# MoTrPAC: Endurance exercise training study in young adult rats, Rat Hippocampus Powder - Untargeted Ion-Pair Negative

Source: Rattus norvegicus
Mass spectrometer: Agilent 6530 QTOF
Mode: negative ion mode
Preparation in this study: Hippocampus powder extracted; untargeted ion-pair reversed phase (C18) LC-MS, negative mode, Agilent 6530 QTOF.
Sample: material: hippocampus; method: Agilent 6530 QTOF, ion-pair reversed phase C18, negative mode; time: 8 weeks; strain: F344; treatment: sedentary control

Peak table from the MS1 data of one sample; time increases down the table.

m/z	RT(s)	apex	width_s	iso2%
468.272	863	2.8e3	27	-
1148.067	863	2.6e3	9	-
1158.011	863	2.1e3	18	-
1095.004	863	2.0e3	15	-
1178.023	863	2.0e3	16	-
840.198	863	2.0e3	7	-
1034.008	863	1.9e3	32	-
141.013	863	1.6e3	10	-
945.998	863	1.5e3	13	-
556.266	863	1.5e3	16	-
1151.032	864	1.5e3	11	-
755.223	865	3.2e3	7	-
1040.016	865	2.8e3	12	-
1180.037	865	2.5e3	5	-
1158.029	865	2.3e3	16	-
1054.021	865	2.1e3	10	-
1134.021	865	2.1e3	23	-
1088.016	865	2.0e3	13	-
1172.020	865	2.0e3	19	-
1070.018	865	2.0e3	17	-
1094.029	865	1.9e3	11	-
1092.014	865	1.9e3	11	-
1191.024	865	1.9e3	11	86
1139.017	865	1.8e3	17	-
1044.007	865	1.8e3	18	-
1050.017	865	1.8e3	25	-
1020.019	865	1.8e3	22	-
925.173	865	1.8e3	6	-
1010.145	865	1.8e3	9	-
1147.004	865	1.7e3	9	-
1064.017	865	1.7e3	25	-
1165.018	865	1.7e3	11	-
512.293	865	1.7e3	12	-
1115.014	865	1.7e3	12	-
1057.010	865	1.6e3	20	-
407.254	865	1.6e3	7	-
1068.027	865	1.5e3	11	-
1000.025	865	1.3e3	13	-
962.004	865	1.3e3	8	-
954.997	865	1.2e3	10	-
440.146	865	1.2e3	7	-
997.001	865	1.2e3	13	-
467.095	866	4.3e3	8	-
552.071	866	4.0e3	8	-
379.145	866	3.1e3	7	-
1110.012	866	2.2e3	18	-
1194.023	866	2.2e3	22	-
412.307	866	2.2e3	5	-
1026.013	866	2.1e3	26	-
1162.017	866	2.0e3	16	-
1106.022	866	2.0e3	27	-
1078.021	866	2.0e3	12	-
1128.026	866	1.9e3	16	-
1146.022	866	1.9e3	8	-
448.371	866	1.8e3	6	-
978.011	866	1.8e3	25	-
1036.012	866	1.8e3	19	-
1114.028	866	1.7e3	11	-
1082.998	866	1.7e3	15	-
1018.995	866	1.6e3	8	-
928.012	866	1.5e3	12	77
648.314	866	1.5e3	5	-
972.016	866	1.4e3	7	-
1038.998	866	1.4e3	15	-
1006.009	866	1.4e3	24	-
952.008	866	1.4e3	22	-
934.006	866	1.3e3	17	-
801.962	867	5.6e3	5	-
484.266	867	3.9e3	21	-
503.370	867	3.7e3	7	-
637.049	867	3.3e3	8	-
857.994	867	2.8e3	5	-
722.022	867	2.3e3	13	-
586.314	867	2.2e3	13	-
1174.024	867	2.1e3	15	-
1144.030	867	2.1e3	8	-
1066.018	867	2.0e3	27	-
1130.016	867	2.0e3	14	-
990.015	867	2.0e3	13	-
1176.034	867	1.9e3	5	-
1186.037	867	1.9e3	7	-
1017.008	867	1.8e3	9	-
992.011	867	1.7e3	12	-
1002.011	867	1.7e3	39	-
574.296	867	1.7e3	13	-
1033.015	867	1.7e3	24	-
401.887	867	1.6e3	13	-
966.007	867	1.4e3	31	-
1115.000	867	1.4e3	13	-
584.318	867	1.4e3	6	-
413.364	867	1.2e3	6	-
544.268	868	3.4e3	12	-
1166.031	868	1.9e3	10	-
1178.043	868	1.9e3	7	-
1016.022	868	1.8e3	17	-
1150.025	868	1.8e3	6	-
1160.021	868	1.8e3	27	-
1092.034	868	1.8e3	7	-
891.984	868	1.8e3	8	-
994.005	868	1.6e3	17	-
1151.008	868	1.6e3	13	-
469.018	868	1.5e3	10	-
872.005	869	4.2e3	6	-
1042.014	869	2.0e3	9	-
1090.017	869	2.0e3	29	-
1198.036	869	2.0e3	16	-
1074.013	869	1.9e3	18	-
542.299	869	1.9e3	17	-
1010.009	869	1.7e3	21	-
1108.019	869	1.6e3	26	-
1166.663	869	1.5e3	11	-
1064.999	869	1.5e3	17	-
976.012	869	1.5e3	6	-
486.862	869	1.4e3	11	-
1120.016	870	2.1e3	9	-
810.575	870	2.1e3	9	-
1156.035	870	2.0e3	12	-
1081.689	870	1.9e3	10	-
472.328	870	1.6e3	4	-
964.001	870	1.6e3	23	-
387.016	870	1.6e3	21	-
1008.011	870	1.5e3	24	-
1014.007	870	1.5e3	19	-
1183.008	870	1.4e3	14	-
1036.032	870	1.3e3	9	-
926.006	870	1.2e3	15	-
1197.689	871	3.4e3	7	-
1088.030	871	2.0e3	5	-
1112.017	871	1.9e3	22	-
1173.017	871	1.6e3	4	-
946.011	871	1.3e3	10	-
389.299	872	5.1e3	17	-
494.318	872	3.6e3	11	-
886.017	872	3.3e3	7	-
656.815	872	2.4e3	14	-
911.738	872	2.3e3	12	-
1076.013	872	2.1e3	11	-
316.913	872	2.0e3	8	-
1020.000	872	1.9e3	10	-
996.716	872	1.9e3	11	-
498.280	872	1.7e3	22	-
1028.020	872	1.6e3	16	-
1176.018	872	1.6e3	10	-
1065.613	872	1.4e3	8	-
1160.039	873	1.7e3	14	-
1060.029	873	1.5e3	16	-
1082.033	873	1.5e3	10	-
1087.043	873	1.5e3	6	-
1190.045	873	1.5e3	16	-
985.004	873	1.4e3	5	-
1109.023	873	1.3e3	17	-
1047.024	873	1.2e3	6	-
1135.029	874	1.6e3	14	-
1002.027	874	1.4e3	9	-
1123.013	874	1.4e3	10	-
1006.031	874	1.4e3	12	-
512.311	874	1.3e3	13	-
1112.614	875	4.4e3	9	28
1157.643	875	3.9e3	8	-
494.282	875	2.9e3	17	-
1069.595	875	2.1e3	8	-
1154.667	875	1.9e3	9	-
1190.023	875	1.7e3	11	-
1070.014	875	1.7e3	14	-
996.005	875	1.5e3	31	-
987.998	875	1.5e3	8	-
1185.035	875	1.3e3	7	-
1024.560	875	1.3e3	13	-
821.016	876	4.4e3	9	-
130.941	876	3.8e3	27	-
905.995	876	3.1e3	10	-
1118.012	876	1.9e3	19	-
1075.983	876	1.8e3	9	-
652.069	876	1.6e3	6	-
1179.015	876	1.6e3	6	-
1032.009	876	1.4e3	12	-
1145.006	876	1.4e3	11	-
823.595	876	1.2e3	9	-
481.249	877	4.7e3	6	-
227.198	877	4.4e3	6	-
505.335	877	2.7e3	7	-
745.468	877	1.9e3	8	-
1150.024	877	1.7e3	12	-
374.158	877	1.7e3	6	-
727.577	877	1.6e3	16	-
632.269	877	1.6e3	12	-
482.118	877	1.5e3	7	-
647.314	877	1.5e3	5	-
985.224	877	1.5e3	8	-
1038.006	877	1.4e3	6	-
754.510	877	1.2e3	4	-
950.002	877	1.2e3	6	-
1145.033	877	1.2e3	11	-
995.010	877	1.1e3	7	-
389.303	878	4.5e3	4	-
900.042	878	3.4e3	5	-
728.255	878	3.3e3	4	-
725.279	878	2.7e3	4	-
815.269	878	2.4e3	4	-
730.292	878	2.3e3	6	-
813.231	878	1.7e3	6	-
1053.573	878	1.6e3	4	-
495.319	878	1.5e3	7	-
558.286	878	1.4e3	6	-
1096.018	878	1.3e3	12	-
1189.020	878	1.2e3	11	-
542.305	878	1.2e3	10	-
1038.408	879	5.3e3	4	29
783.282	879	5.1e3	4	-
1044.160	879	4.5e3	4	-
557.420	879	4.5e3	7	-
302.164	879	3.8e3	5	-
871.233	879	3.1e3	4	-
1129.143	879	2.8e3	13	-
1123.385	879	2.6e3	4	-
730.607	879	2.6e3	10	-
478.140	879	2.5e3	6	-
787.261	879	2.2e3	4	-
868.260	879	2.1e3	4	-
900.240	879	1.7e3	6	-
557.168	879	1.5e3	6	-
587.325	879	1.3e3	8	-
623.334	880	5.0e3	7	-
577.367	880	4.4e3	4	-
645.312	880	4.2e3	9	-
646.318	880	2.9e3	12	-
475.167	880	2.7e3	6	-
573.308	880	2.1e3	4	-
1040.018	880	1.9e3	6	-
132.923	880	1.8e3	12	-
554.447	880	1.7e3	10	-
1126.019	880	1.6e3	11	-
900.252	880	1.4e3	10	-
1062.027	880	1.4e3	10	-
1068.026	880	1.2e3	8	-
1092.028	880	1.2e3	7	-
734.407	881	3.7e3	5	-
903.418	881	3.0e3	7	-
199.169	881	2.7e3	5	-
1138.537	881	2.2e3	8	-
1160.524	881	1.7e3	9	-
990.992	881	1.6e3	8	-
1156.034	881	1.6e3	10	-
475.330	881	1.3e3	13	-
563.119	881	1.3e3	7	-
882.445	881	1.2e3	5	-
1182.029	881	1.2e3	10	-
493.333	882	2.1e3	17	-
637.274	882	1.9e3	7	-
112.985	882	1.7e3	14	-
143.990	882	1.5e3	15	-
1158.037	882	1.4e3	8	-
1114.028	882	1.3e3	9	-
1176.032	882	1.2e3	9	-
1128.033	882	1.1e3	10	-
552.330	883	4.5e3	5	-
389.309	883	4.4e3	5	-
397.226	883	3.2e3	4	-
1123.398	883	2.4e3	4	-
810.597	883	2.4e3	5	-
871.246	883	2.0e3	5	-
558.295	883	1.6e3	5	-
906.012	883	1.6e3	4	-
472.002	883	1.4e3	5	-
586.328	883	1.4e3	4	-
323.169	883	1.4e3	12	-
959.196	884	5.5e3	5	-
616.248	884	4.9e3	6	-
1044.173	884	4.4e3	5	-
786.267	884	4.3e3	5	-
783.292	884	4.1e3	5	-
613.275	884	2.2e3	5	-
932.469	884	2.0e3	4	-
1040.032	884	1.9e3	5	-
632.278	884	1.8e3	10	-
868.270	884	1.8e3	5	-
529.296	884	1.8e3	4	-
1052.017	884	1.2e3	9	-
985.001	884	1.2e3	6	-
469.028	884	1.2e3	8	-
865.298	884	1.2e3	5	-
911.760	884	1.2e3	6	-
1186.061	884	1.1e3	6	-
787.610	884	1.1e3	6	-
494.331	885	3.3e3	5	-
1185.084	885	1.8e3	4	-
677.232	885	1.6e3	8	-
402.296	885	1.2e3	9	-
845.180	886	4.6e3	5	-
494.294	886	3.6e3	32	-
1094.628	886	3.4e3	4	-
1159.521	886	3.3e3	5	-
591.251	886	3.1e3	5	-
545.276	886	3.1e3	8	-
1015.131	886	2.5e3	8	-
554.301	886	1.9e3	9	-
822.610	886	1.9e3	5	-
1181.503	886	1.8e3	5	-
645.299	886	1.6e3	6	-
1139.655	886	1.2e3	4	-
701.236	888	5.7e3	6	-
786.206	888	1.5e3	5	-
323.164	888	1.2e3	10	-
919.511	889	5.4e3	4	-
872.385	889	5.3e3	10	-
922.491	889	4.2e3	5	-
799.215	889	2.8e3	13	-
495.175	889	2.3e3	5	-
545.240	889	1.9e3	8	-
967.517	889	1.9e3	5	-
1042.327	889	1.8e3	10	-
836.390	889	1.5e3	12	-
402.267	889	1.3e3	12	-
663.245	889	1.2e3	4	-
878.466	890	5.0e3	5	19
834.445	890	4.4e3	5	44
557.383	890	4.3e3	8	-
892.449	890	3.8e3	10	-
708.295	890	3.7e3	12	-
711.271	890	3.4e3	12	-
730.565	890	3.4e3	12	-
1176.499	890	2.6e3	5	-
790.421	890	2.2e3	4	-
673.306	890	2.0e3	13	-
770.232	890	1.9e3	10	-
669.245	890	1.7e3	5	-
695.369	890	1.6e3	4	-
854.434	890	1.4e3	11	-
984.927	890	1.4e3	12	-
787.554	890	1.3e3	11	-
584.302	890	1.2e3	12	-
390.283	890	1.2e3	12	-
977.419	890	1.2e3	9	-
1152.502	891	5.4e3	11	29
557.342	891	5.2e3	7	-
658.369	891	5.0e3	6	25
1047.467	891	4.6e3	12	-
699.401	891	4.4e3	6	-
507.235	891	3.7e3	7	-
1132.438	891	2.8e3	11	-
489.154	891	2.7e3	9	-
721.360	891	2.5e3	7	-
848.388	891	2.4e3	11	-
667.575	891	2.1e3	12	-
1172.564	891	2.1e3	11	-
378.129	891	2.0e3	4	-
772.244	891	2.0e3	6	-
1039.954	891	1.9e3	12	-
492.129	891	1.7e3	11	-
581.075	891	1.5e3	8	-
646.272	891	1.5e3	11	-
450.229	891	1.4e3	5	-
811.537	891	1.2e3	12	-
141.007	891	1.2e3	10	-
775.218	892	5.3e3	11	-
555.262	892	5.1e3	6	-
552.290	892	4.6e3	11	-
667.211	892	4.5e3	7	-
664.238	892	4.5e3	6	-
1001.489	892	4.2e3	6	-
928.018	892	4.1e3	5	-
1128.504	892	3.7e3	6	-
1148.567	892	3.3e3	6	-
494.260	892	3.2e3	12	-
953.422	892	2.8e3	8	-
528.268	892	2.4e3	7	-
769.270	892	2.4e3	6	-
1023.470	892	2.2e3	5	-
933.358	892	1.9e3	7	-
586.279	892	1.8e3	9	74
632.233	892	1.7e3	8	-
542.262	892	1.6e3	11	-
752.184	892	1.3e3	10	-
645.260	892	1.3e3	9	-
882.549	892	1.2e3	12	-
581.279	893	3.8e3	6	-
130.935	893	3.0e3	12	-
470.226	893	2.8e3	12	-
493.301	893	2.4e3	12	-
497.278	893	2.1e3	12	-
731.569	893	2.0e3	12	-
822.549	893	1.9e3	12	-
652.332	893	1.7e3	5	-
861.190	893	1.6e3	9	-
476.245	893	1.4e3	8	-
1038.395	893	1.2e3	7	-
495.102	895	5.2e3	11	-
580.073	895	4.7e3	11	-
665.045	895	3.4e3	10	-
1034.066	895	2.9e3	12	-
834.988	895	2.4e3	10	-
957.358	895	2.2e3	10	-
750.015	895	2.2e3	10	-
554.259	895	2.1e3	12	-
471.968	895	1.7e3	12	-
553.290	895	1.5e3	10	-
919.956	895	1.5e3	9	-
491.287	895	1.5e3	12	-
143.981	895	1.4e3	12	-
758.278	895	1.3e3	7	-
